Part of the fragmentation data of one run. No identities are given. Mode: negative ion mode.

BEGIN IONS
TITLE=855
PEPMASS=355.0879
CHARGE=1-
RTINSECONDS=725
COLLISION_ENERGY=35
175.087 8
192.930 31
265.134 13
337.123 100
END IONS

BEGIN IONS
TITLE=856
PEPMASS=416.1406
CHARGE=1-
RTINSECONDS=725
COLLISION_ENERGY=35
269.040 37
280.023 16
282.007 12
289.235 22
302.179 36
341.404 22
397.770 100
END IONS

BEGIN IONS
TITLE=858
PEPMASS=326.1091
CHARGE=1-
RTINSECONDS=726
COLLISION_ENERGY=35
126.989 5
128.052 8
145.096 45
146.110 56
176.102 8
182.978 61
184.009 10
193.132 45
194.137 100
225.780 6
247.941 11
250.129 27
250.948 16
254.181 6
262.279 5
266.083 75
281.900 8
296.364 5
END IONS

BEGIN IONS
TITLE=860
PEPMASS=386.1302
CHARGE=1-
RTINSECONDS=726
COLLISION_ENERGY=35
146.067 64
239.017 12
240.149 35
250.155 100
257.027 14
368.163 57
END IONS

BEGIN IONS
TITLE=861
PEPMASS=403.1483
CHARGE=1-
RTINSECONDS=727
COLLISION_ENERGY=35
128.051 18
146.042 100
243.152 4
257.033 10
305.220 4
307.247 13
337.099 4
358.959 5
385.210 11
END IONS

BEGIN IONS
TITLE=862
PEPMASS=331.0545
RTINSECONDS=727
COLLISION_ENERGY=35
128.046 12
145.977 100
313.083 16
END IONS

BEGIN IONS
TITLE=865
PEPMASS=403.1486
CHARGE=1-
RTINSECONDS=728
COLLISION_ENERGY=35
145.976 100
242.277 15
305.067 4
385.124 4
387.692 4
END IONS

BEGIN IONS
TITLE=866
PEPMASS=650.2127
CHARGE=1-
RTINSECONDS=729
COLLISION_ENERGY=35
341.177 8
383.214 37
442.910 45
503.083 100
504.234 13
END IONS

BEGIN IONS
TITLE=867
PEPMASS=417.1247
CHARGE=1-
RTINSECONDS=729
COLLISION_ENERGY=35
145.951 28
192.953 100
194.074 75
254.204 15
268.953 51
289.065 55
290.121 22
331.131 64
357.334 15
398.695 30
399.478 23
END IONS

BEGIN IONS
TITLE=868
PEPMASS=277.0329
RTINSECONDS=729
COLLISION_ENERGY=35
78.908 5
96.869 100
149.000 7
239.009 22
END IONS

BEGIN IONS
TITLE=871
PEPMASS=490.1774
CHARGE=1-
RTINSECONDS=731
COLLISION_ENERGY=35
145.943 100
343.240 38
344.337 21
END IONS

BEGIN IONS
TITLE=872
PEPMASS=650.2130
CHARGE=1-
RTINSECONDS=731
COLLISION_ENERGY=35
341.040 6
383.106 28
442.909 47
503.097 100
504.183 12
632.201 3
END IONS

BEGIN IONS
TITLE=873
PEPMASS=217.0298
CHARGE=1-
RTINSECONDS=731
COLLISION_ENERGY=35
181.083 100
END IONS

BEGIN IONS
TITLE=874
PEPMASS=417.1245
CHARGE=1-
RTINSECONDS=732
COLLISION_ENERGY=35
217.020 55
275.930 25
281.198 77
303.377 100
317.188 62
319.178 44
333.086 40
356.054 89
357.128 55
399.299 63
END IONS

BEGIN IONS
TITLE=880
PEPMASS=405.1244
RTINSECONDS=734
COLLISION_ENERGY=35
175.031 25
179.889 56
307.163 61
333.011 19
387.345 100
390.322 85
END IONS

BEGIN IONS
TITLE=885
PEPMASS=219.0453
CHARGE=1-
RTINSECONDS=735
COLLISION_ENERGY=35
181.042 100
183.092 4
201.116 4
END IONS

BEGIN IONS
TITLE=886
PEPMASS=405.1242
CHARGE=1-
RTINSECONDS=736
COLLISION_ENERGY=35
146.068 61
147.059 100
284.298 39
355.166 66
375.296 72
386.476 95
END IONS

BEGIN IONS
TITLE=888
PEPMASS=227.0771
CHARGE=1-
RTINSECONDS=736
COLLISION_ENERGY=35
181.038 100
END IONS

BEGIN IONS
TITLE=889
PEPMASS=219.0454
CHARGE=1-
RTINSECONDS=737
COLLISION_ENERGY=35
181.004 100
183.115 6
END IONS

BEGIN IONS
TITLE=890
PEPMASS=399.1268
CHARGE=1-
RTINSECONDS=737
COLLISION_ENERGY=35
142.861 61
174.990 97
183.193 35
219.196 100
220.881 59
233.971 53
244.843 65
248.952 64
313.315 29
END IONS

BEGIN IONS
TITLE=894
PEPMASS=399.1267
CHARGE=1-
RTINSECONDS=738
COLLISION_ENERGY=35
171.067 24
209.159 13
215.061 14
219.013 11
357.195 10
361.356 18
381.076 100
END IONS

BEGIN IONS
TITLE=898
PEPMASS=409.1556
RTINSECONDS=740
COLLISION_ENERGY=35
157.059 27
181.163 17
183.944 63
185.974 99
223.134 19
224.104 22
226.964 21
250.998 29
254.050 15
258.996 17
272.114 62
308.324 45
311.013 82
325.359 22
363.053 46
367.265 19
390.966 100
END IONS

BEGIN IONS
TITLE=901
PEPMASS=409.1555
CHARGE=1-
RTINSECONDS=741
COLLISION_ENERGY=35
143.093 9
157.089 14
184.043 100
185.978 45
200.117 16
226.960 14
231.017 10
245.166 16
272.139 17
288.932 72
325.351 83
365.729 10
378.416 18
379.185 15
391.167 55
392.341 9
END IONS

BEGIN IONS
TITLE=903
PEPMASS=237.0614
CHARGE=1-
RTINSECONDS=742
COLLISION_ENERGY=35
203.158 4
221.123 100
END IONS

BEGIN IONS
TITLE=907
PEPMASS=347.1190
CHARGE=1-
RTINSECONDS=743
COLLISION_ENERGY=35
147.046 3
164.105 11
164.982 100
311.170 13
329.062 27
END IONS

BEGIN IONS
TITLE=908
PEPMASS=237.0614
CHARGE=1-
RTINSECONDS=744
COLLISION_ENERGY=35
203.080 4
221.055 100
END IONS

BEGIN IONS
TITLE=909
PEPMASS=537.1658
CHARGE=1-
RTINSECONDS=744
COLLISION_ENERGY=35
192.982 75
195.003 20
344.719 20
355.234 57
361.353 100
519.015 22
END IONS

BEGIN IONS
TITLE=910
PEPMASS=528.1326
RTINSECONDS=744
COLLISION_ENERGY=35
184.033 19
343.232 100
END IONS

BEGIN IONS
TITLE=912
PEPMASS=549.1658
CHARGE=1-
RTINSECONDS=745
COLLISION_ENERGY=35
503.185 100
END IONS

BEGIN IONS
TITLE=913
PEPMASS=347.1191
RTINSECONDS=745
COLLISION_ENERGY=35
164.041 4
164.984 100
180.213 6
302.296 6
311.225 20
329.096 50
END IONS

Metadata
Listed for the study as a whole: Petroselinum crispum, blank sample
Instrument: LTQ-FT (Thermo Fisher Scientific)
Sample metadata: organism: Petroselinum crispum; treatment: greenhouse grown, 34S labeled; cultivar: Paramount; tissue: shoot
Project: LC-MS analysis of parsley
Accession: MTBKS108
